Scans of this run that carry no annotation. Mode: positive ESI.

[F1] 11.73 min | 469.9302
117.0566 127
125.0189 234
129.9889 999
132.9837 103
158.9655 200
197.9729 320
198.2071 59
200.9540 155
204.9915 110
205.0770 65
226.9511 200
265.9686 231
267.0656 231
282.3063 145
284.1082 48
312.8795 124
325.1927 107
330.8952 141
331.1487 103
350.9084 65
402.8349 200
411.2669 145
427.2403 124
427.2897 127
437.4948 165
447.7908 121
449.2323 121
467.8593 117

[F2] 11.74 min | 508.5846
90.9750 70
98.9164 79
113.1345 84
129.9851 91
150.1239 89
158.9731 121
170.9648 63
175.0299 18
176.9414 100
179.0603 72
180.0390 67
232.9368 95
270.3213 91
285.2936 81
295.2929 102
295.3237 40
298.9282 105
330.8879 67
351.1471 63
371.1633 65
373.1606 84
386.4129 19
393.0370 35
480.2737 98
504.3515 96
505.3442 74
505.9349 54
506.3110 74
506.5215 91
508.5823 999

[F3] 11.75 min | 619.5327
129.9874 189
151.1327 151
200.9568 277
219.1003 144
254.2854 203
263.1189 165
270.9696 189
270.9991 182
271.1138 147
281.0004 147
281.9386 172
282.3264 193
283.3137 165
288.8916 144
294.9339 221
326.9105 203
328.3586 207
335.2521 158
336.9337 140
337.9338 140
351.0949 144
363.2887 140
363.9377 193
367.9122 158
371.1641 200
404.9147 200
434.9135 144
474.6985 175
481.2468 165
492.5547 144
562.3289 165
617.3724 263
617.4169 165
617.4911 140
617.5900 179
619.5353 999

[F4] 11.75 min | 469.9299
123.1169 299
129.9921 999
132.9860 293
137.0560 324
158.9781 118
164.9374 288
172.1169 242
197.9731 345
198.9531 227
200.9544 906
228.0391 190
243.9441 263
276.9351 201
279.7174 134
280.9136 180
297.3279 216
319.1806 268
328.1351 185
335.2719 170
360.8877 62
361.3113 211
385.1815 278
387.0587 196
467.2435 252
467.5236 124
468.2123 252
468.2554 309

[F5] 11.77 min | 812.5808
129.9897 68
148.1140 51
150.1284 999
151.1315 104
164.1384 72
184.0763 99
207.9967 67
226.9507 82
265.9634 141
268.9716 65
269.9746 52
270.9729 62
287.0915 71
294.9429 68
297.1734 54
311.9333 62
336.9323 125
337.9118 55
362.9294 69
404.9232 68
406.9677 114
469.1775 52
472.9106 49
474.9434 82
499.9230 57
540.8893 53
566.9003 74
610.9164 65
637.8284 53
742.7914 53
744.5064 71
746.4958 64
751.5370 70
754.1874 51
755.4996 70
809.6459 54

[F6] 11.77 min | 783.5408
123.0983 132
146.9865 176
158.9647 253
184.0763 234
186.9973 149
200.9572 118
206.1015 118
207.9915 111
216.9287 116
226.9547 686
239.9661 120
242.9287 120
265.0108 166
265.9647 164
270.9815 209
294.9373 111
304.9777 205
363.2890 116
404.9107 111
434.9011 144
446.8839 123
462.8723 130
470.8429 142
541.3291 125
610.8869 149
619.5452 147
645.5620 137
647.5661 999
647.6294 193
648.5650 429
649.5737 169
650.5626 154
702.6310 128
721.4711 169
724.5551 113
780.5479 147

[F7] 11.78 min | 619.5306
113.0604 182
129.9851 220
158.9642 187
192.1515 240
200.9611 174
210.1238 245
216.9258 178
226.9563 605
227.9549 348
243.9472 290
258.1292 182
265.9674 182
265.9901 270
266.9648 216
281.9420 348
299.2699 178
308.0019 187
313.2860 265
319.1628 162
341.3227 224
345.2350 199
348.9390 174
363.2962 162
404.9348 220
413.3077 257
449.1817 170
492.5724 270
494.5798 220
567.2715 162
586.3999 191
616.5321 166
616.5815 240
617.4645 286
617.5851 203
617.8621 245
619.5338 999

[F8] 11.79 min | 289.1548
121.9185 473
134.1084 333
163.0235 999
173.0136 324
177.0341 403
184.9807 359
265.1048 140
267.0558 324

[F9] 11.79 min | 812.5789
90.9769 75
105.0558 58
135.1059 166
149.1185 85
150.1283 999
151.1302 412
175.0326 82
184.0757 120
200.9568 97
226.9543 175
243.9441 68
253.2729 72
265.9661 323
266.9713 75
270.9810 79
307.2689 77
333.9504 71
336.9337 197
339.3071 66
352.9095 68
379.9266 79
383.0986 82
401.9379 115
404.9026 151
404.9277 163
428.9369 61
430.9185 111
469.9293 64
472.9012 67
474.9478 90
560.8149 67
616.8286 77
631.8312 79
632.7921 94
649.5528 73
810.6202 61

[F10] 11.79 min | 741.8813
146.9803 272
158.9688 184
193.0934 253
200.9535 617
226.9521 999
227.9579 290
235.9628 226
243.9379 189
263.1285 203
265.1080 239
265.9607 626
268.9651 262
271.1564 239
315.1331 189
333.9468 410
336.9306 792
361.2697 239
362.9206 428
382.3083 203
400.9199 207
404.9176 262
419.2360 295
430.9218 226
434.8928 221
448.9539 258
457.3380 193
472.9132 207
485.4078 189
520.5881 193
558.8607 193
598.8852 212
619.5452 193
620.9330 295
643.4198 290
673.8021 203
739.6280 198

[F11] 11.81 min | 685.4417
129.9851 121
145.0012 101
158.9669 248
163.0718 121
200.9483 134
210.0315 116
216.9244 129
221.0903 126
226.9544 238
231.0422 159
242.9283 124
265.9577 147
278.9856 119
298.9120 86
304.9707 131
309.1276 121
327.0005 86
341.0103 83
355.0589 131
356.0721 111
366.8937 114
366.9204 109
382.2966 101
387.2975 134
434.8720 124
464.8723 94
532.9299 99
615.5092 94
616.5120 240
617.5208 83
619.5351 470
620.5363 303
621.5332 116
647.5746 111
683.6661 94
685.4382 999

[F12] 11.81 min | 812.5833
135.1075 75
146.9803 66
149.9143 68
150.1288 999
151.1329 138
152.1375 67
158.9679 77
184.0717 129
185.0781 65
188.9674 71
207.9973 75
226.9551 333
227.9489 93
242.9380 66
244.9367 68
263.1253 63
265.9689 167
336.9294 113
338.9370 68
362.9280 133
363.9415 70
401.9429 90
404.9197 120
422.1342 79
430.9098 107
458.8459 84
469.9252 90
472.4940 67
515.8990 66
566.8852 75
627.5281 133
648.5503 89
702.8578 65
708.7690 72
755.5215 81
810.6485 71

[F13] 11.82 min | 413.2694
97.1018 322
137.0584 449
150.1306 999
162.9447 302
180.1592 416
201.9059 181
212.0350 396
222.0175 228
230.9333 194
276.8986 248
300.8972 322
330.8879 362
343.1489 322
411.2791 235

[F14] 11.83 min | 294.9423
122.0988 425
158.9677 999
162.0086 541
263.1544 491

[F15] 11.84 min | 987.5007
158.9655 132
226.9536 999
227.9537 155
294.9423 112
301.2114 87
321.2391 82
333.9650 81
352.9245 62
362.8526 67
362.9332 184
363.9263 142
366.2802 105
379.9110 63
388.9286 81
408.3862 91
420.8839 79
430.9195 91
431.9138 76
441.1113 73
441.3412 88
448.9835 65
463.0247 99
498.8912 93
506.0558 76
566.8876 65
570.8749 71
579.9225 156
583.9062 70
584.9020 93
647.5305 68
647.9155 68
651.8667 65
742.7860 68
783.7057 65
828.6819 70
851.5766 74

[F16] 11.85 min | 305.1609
91.0558 461
91.0718 369
92.0545 407
185.1214 453
212.2381 392
213.2460 346
276.1606 392
290.1853 284
305.1575 999

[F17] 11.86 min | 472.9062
129.9904 357
132.9906 273
133.0319 430
135.0035 999
135.0504 251
136.0583 190
142.9523 312
158.9683 301
197.9746 246
198.9868 368
200.9540 407
202.0671 206
226.9494 257
246.9592 73
263.1318 285
269.0271 240
270.9532 195
273.1098 251
336.9394 84
339.1751 368
421.8643 112
429.3326 223
470.3205 279
471.3339 514

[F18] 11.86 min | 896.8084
150.1239 290
226.9539 999
235.1350 259
250.1501 259
265.9739 321
270.9855 228
294.9373 290
404.9187 362
405.2071 243
420.8937 264
430.9085 310
431.9097 248
447.9009 300
470.9509 238
472.8974 409
474.9284 264
488.8766 481
489.2124 259
490.8777 233
490.9275 264
498.9030 310
502.5206 238
509.5988 285
553.9082 274
556.8738 419
569.9100 305
619.5254 243
626.8485 238
638.8945 264
643.9600 233
650.5880 248
702.8683 238
740.7859 295
770.8553 336
792.5277 248
809.9007 233

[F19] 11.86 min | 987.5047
108.9528 69
158.9648 255
226.9545 999
227.9553 59
228.9596 70
294.9459 107
302.9721 65
354.9989 70
362.9284 60
364.9521 90
367.1301 66
430.9217 78
444.9568 78
446.8943 72
469.9408 84
470.0400 72
493.9603 81
562.9473 65
579.8591 73
583.8660 75
589.4691 78
607.9047 92
608.8914 65
642.6072 79
647.5605 110
648.5612 60
650.8570 103
666.6559 62
670.8091 65
692.8058 66
740.9050 92
760.8151 76
781.5677 69
783.8450 66
786.8456 60
865.0686 63

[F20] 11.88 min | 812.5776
135.1021 62
146.9899 52
150.1293 999
151.1339 98
158.9668 52
184.0748 110
201.9539 58
207.9944 81
226.9565 180
265.9646 97
270.9780 75
294.9417 57
311.2974 50
333.9628 55
336.9300 150
337.9301 50
362.9299 66
375.9453 69
401.9389 66
404.9428 69
430.9133 87
430.9630 64
469.9302 73
472.9074 105
497.0304 50
498.9178 56
502.8910 54
550.8071 52
610.8377 52
627.5455 56
631.7912 55
641.5079 67
646.8926 60
647.5596 54
659.8442 59
751.5171 68

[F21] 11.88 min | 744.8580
129.9897 187
158.9675 174
200.9540 184
226.9530 999
265.9636 190
266.9648 351
294.9476 338
336.9363 354
337.9411 140
362.9351 250
401.9418 321
402.9828 147
404.9229 341
406.9620 220
430.9305 167
469.9330 374
470.9164 124
471.9188 224
472.9134 565
474.9159 117
474.9480 147
476.0003 167
482.5356 124
542.9314 134
568.9839 210
600.3082 124
608.8940 264
660.8415 130
673.6420 154
674.8203 177
676.8807 137
702.8473 127
703.3908 147
741.3926 130
742.5908 130
742.7155 261

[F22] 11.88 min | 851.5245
135.0041 161
158.9646 561
184.0845 108
201.9653 130
225.1093 135
226.9528 999
227.9595 135
242.9101 128
310.9288 135
317.2139 101
336.9321 180
362.9337 255
375.9415 101
378.8799 123
378.9225 118
430.9104 137
442.9482 101
443.9289 113
447.9097 118
449.2914 106
514.9050 137
534.8705 108
582.8774 130
602.8611 101
619.5303 166
624.8271 202
636.8688 125
647.5596 332
700.7753 113
712.6634 116
718.3755 101
722.4799 108
780.5734 132
788.7672 137
790.5848 132
811.5384 149

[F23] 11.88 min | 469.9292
106.9553 430
129.9888 936
130.0600 171
158.9650 790
162.9396 297
172.1195 310
197.9760 999
198.9559 266
198.9896 152
200.9588 247
210.2421 38
211.1000 335
226.9582 329
254.2874 291
265.9682 247
322.8713 291
331.2392 234
334.8821 215
357.9900 177
388.4774 38
389.2662 171
409.2595 228
413.2712 209
427.3596 209
467.4934 234

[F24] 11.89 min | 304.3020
91.0547 573
212.2395 720
213.2394 999
214.2461 543
236.1615 838
239.0360 573
245.0675 500
275.1561 602
290.2768 338
304.3007 911

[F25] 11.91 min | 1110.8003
202.9961 342
226.9554 999
270.9729 244
294.9361 295
352.9021 375
362.9311 539
380.9203 281
430.9201 488
445.3600 202
479.2668 239
488.8798 300
498.9045 319
498.9668 249
498.9979 263
515.8900 225
567.9086 272
594.9224 253
616.4876 202
634.8773 783
641.5180 370
647.5831 202
702.8677 399
703.8923 277
724.8766 211
770.8500 258
774.8195 286
836.6568 244
837.5109 244
838.8566 699
839.8163 216
880.8626 206
906.8580 211
948.2354 244
948.7931 305
953.3103 202
1013.8276 225

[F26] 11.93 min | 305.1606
91.0563 269
184.0858 182
205.1825 274
212.2403 392
262.1384 137
288.1581 237
290.1480 233
305.1617 999

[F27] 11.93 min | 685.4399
106.9492 129
150.1312 471
197.0823 193
200.9596 196
207.0941 209
226.9567 189
231.2480 153
265.9609 289
276.9251 133
298.9064 146
327.9152 169
335.1481 136
336.9321 159
337.2975 246
345.0501 163
354.9051 226
368.9016 153
387.2075 166
446.8858 159
470.9336 189
472.9051 173
475.8917 179
481.2992 186
538.9240 202
589.8122 202
615.4911 202
616.5617 129
619.5424 269
666.9488 156
668.8621 146
670.9432 216
681.4695 143
683.3870 149
683.4321 302
683.5961 133
685.4417 999

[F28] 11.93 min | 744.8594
200.9512 265
226.9543 999
265.9657 475
270.9793 475
273.0999 215
276.9317 230
294.9408 245
333.3215 270
333.9527 245
336.9378 395
360.9633 275
362.9269 220
401.9427 300
404.9172 240
406.9196 290
406.9587 535
430.9150 460
472.9073 689
474.9566 809
475.9482 265
498.9979 335
509.5809 270
538.9008 250
540.9060 245
540.9634 255
541.8959 295
541.9312 350
566.8799 495
583.8777 265
608.8782 300
608.9095 220
611.3592 305
620.5363 265
634.8463 265
703.2747 270
741.7178 220

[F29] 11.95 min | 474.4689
116.0532 358
134.0208 241
135.0043 999
135.8263 138
136.0049 358
148.8246 103
158.9630 351
159.9935 110
198.0110 138
200.9539 544
201.9568 420
202.0614 393
203.0698 227
205.9786 76
213.0767 296
226.9464 103
226.9674 448
235.1442 400
251.0890 351
276.1738 124
293.1286 296
365.1612 393
389.1837 248
398.1909 193
415.3615 372
432.2655 152
440.1630 124
443.8366 90
457.5338 41
459.3235 351
471.3267 172
472.4767 207
474.4619 344

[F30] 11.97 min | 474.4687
116.0596 160
129.9851 223
131.8890 264
134.0208 285
135.0028 999
158.9680 264
200.9582 652
202.9649 186
210.0546 176
226.9591 254
247.0905 197
270.9860 285
273.0243 212
293.0400 150
316.2151 274
348.8944 145
401.2707 259
432.4103 238
448.2458 181
467.6914 124
471.3742 181
474.4642 181

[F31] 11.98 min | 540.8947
103.0158 103
129.9917 95
132.9896 146
134.0162 122
135.0033 488
158.9660 191
162.9447 77
197.9802 90
200.9549 999
201.9540 95
202.9592 133
215.1443 101
226.9505 205
230.9394 81
237.9817 90
238.1168 103
240.9197 92
250.9534 90
265.9609 115
268.9735 158
282.2863 196
282.3264 99
284.2827 88
286.2861 88
305.1063 77
321.0037 85
330.8915 112
336.9284 151
345.0686 77
366.9128 106
367.0881 79
483.5417 85
499.4915 112
520.5927 83
537.4004 144
538.5860 126

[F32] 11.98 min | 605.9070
90.9788 149
129.9919 122
150.1211 140
152.1350 184
158.9686 224
174.9325 117
181.0846 137
197.9746 178
200.9529 999
221.9730 128
226.9569 719
243.9474 128
265.9639 480
266.9713 154
268.9716 117
270.9916 137
282.3180 117
283.3164 157
284.2894 163
321.1249 117
336.9309 160
348.9056 102
366.2155 122
375.9531 102
399.1724 108
404.9227 131
437.1078 111
465.2070 186
472.9094 108
482.5182 157
489.8509 108
534.8475 105
542.4131 122
602.4815 146
603.4183 111
604.3818 102

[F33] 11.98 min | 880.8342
158.9633 518
217.1103 526
226.9514 731
265.9749 401
301.2183 419
326.0510 482
362.9450 473
381.3205 535
401.9327 999
402.9388 437
438.7070 428
469.9276 446
499.8963 500
510.5967 473
537.9150 401
540.8933 972
542.9185 428
543.9160 401
566.8876 785
592.0424 392
605.8995 553
610.9247 678
610.9364 401
673.8848 490
676.8719 749
679.9171 401
692.8635 589
737.3232 437
741.8927 473
744.8591 830
744.8975 544
746.8759 401
783.5776 419
809.8781 428
810.5635 410
835.7609 633

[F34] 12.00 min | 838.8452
150.1312 132
158.9625 265
184.0723 101
200.9635 121
202.9848 86
216.9345 116
226.9521 839
227.9503 83
294.9406 243
336.9284 118
360.9445 96
362.9290 944
430.0009 94
430.9190 999
431.9197 223
434.5110 75
438.9488 97
450.8536 83
462.8876 96
498.9049 427
499.9189 96
502.9044 101
556.8724 77
566.8903 173
634.8899 121
652.5234 79
654.6146 107
656.9539 103
668.7901 81
695.3173 83
767.4885 81
770.5847 101
799.8224 75
802.8082 110
835.0879 92
835.6228 77

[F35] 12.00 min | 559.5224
158.8827 32
158.9617 134
159.0910 39
215.8835 45
216.9207 126
218.9175 64
221.1169 35
226.9537 78
227.9549 56
255.9341 46
262.8994 54
270.9827 37
273.0703 52
289.0472 41
298.9225 54
325.1712 70
347.1606 42
358.1519 52
366.9116 62
401.3105 80
406.2173 71
431.2399 62
434.9052 49
473.3293 48
474.8893 53
494.4072 37
529.3431 61
538.8685 92
556.4122 49
557.4968 49
559.5216 999

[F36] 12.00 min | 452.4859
124.0506 219
129.9897 132
158.9660 239
200.2027 169
207.1371 239
209.0807 182
214.2636 153
219.8964 206
228.2375 198
259.0349 169
261.0247 161
270.3311 305
291.1862 62
312.3306 215
319.1309 227
326.3314 182
373.2336 132
378.2023 66
382.3160 95
386.7259 153
409.2595 235
413.2724 128
419.2563 202
432.3110 239
452.4913 999

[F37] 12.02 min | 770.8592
135.1082 65
158.9652 170
174.9299 62
181.0846 67
184.0745 149
200.9568 61
226.9543 999
227.9505 83
294.9382 288
295.9568 63
327.0436 65
349.9361 61
362.9319 663
363.9297 197
382.8844 59
390.3035 65
430.9198 373
431.9209 135
431.9552 77
439.1656 62
453.1680 77
460.8474 61
464.2117 59
488.8779 81
495.3812 59
498.8986 145
544.9283 61
556.9193 62
559.5131 76
566.9135 92
582.8727 77
588.5523 80
589.7928 70
701.2706 61
767.8224 63
768.8619 67

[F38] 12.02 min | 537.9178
90.9750 249
104.1054 253
129.9870 759
132.9654 257
135.0087 297
137.0584 231
158.9652 501
196.9818 201
197.9771 388
198.9531 275
200.9569 999
226.9523 214
230.9606 297
231.9264 201
243.9379 297
254.2811 240
265.9643 166
266.9740 175
268.2997 249
269.2981 201
282.2804 192
282.3197 349
283.2836 266
284.2894 166
286.3130 240
299.3009 227
299.3266 266
311.1499 257
327.1048 175
330.8698 236
363.2015 279
399.2480 240
494.5267 170
521.6013 183
522.5881 166
536.3351 175

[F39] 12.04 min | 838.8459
158.9681 91
159.9733 84
226.9540 559
227.9579 155
243.9254 84
265.9901 94
266.9583 78
294.9383 182
362.9312 978
362.9921 86
363.9331 222
365.0243 86
395.0201 76
404.9308 83
430.8391 74
430.9170 999
431.9284 122
434.8679 74
455.0765 84
469.9279 74
498.9089 149
499.9186 136
502.9401 74
566.8968 104
566.9066 144
570.9034 74
588.5320 93
615.4454 78
638.7687 89
643.2582 79
676.8121 88
728.8686 71
770.8996 74
772.5084 83
777.5780 76
780.5555 89

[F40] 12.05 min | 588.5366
135.0064 51
136.1140 148
153.0988 195
158.9643 146
162.9447 134
173.1315 156
200.9523 216
221.1140 95
226.9559 338
252.9278 129
265.9706 109
286.9094 97
295.9396 107
299.9072 126
305.1097 153
315.9391 95
316.2292 78
319.0846 73
339.9306 58
341.0948 136
349.1621 68
366.9013 102
367.9084 80
452.8334 87
476.2044 97
481.2730 97
500.4527 51
519.2722 73
567.8689 117
573.3741 122
578.5850 70
582.2530 58
586.0626 75
586.4722 102
586.5397 66
588.5380 999

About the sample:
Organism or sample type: Homo sapiens
Instrument: maXis
Sample: material: sputum; clinical group: cystic fibrosis; method: Bruker maXis qTOF, positive mode, LC-MS/MS; extract: ethyl acetate then methanol
Title: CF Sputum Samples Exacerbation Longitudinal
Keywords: cystic fibrosis, sputum
MassIVE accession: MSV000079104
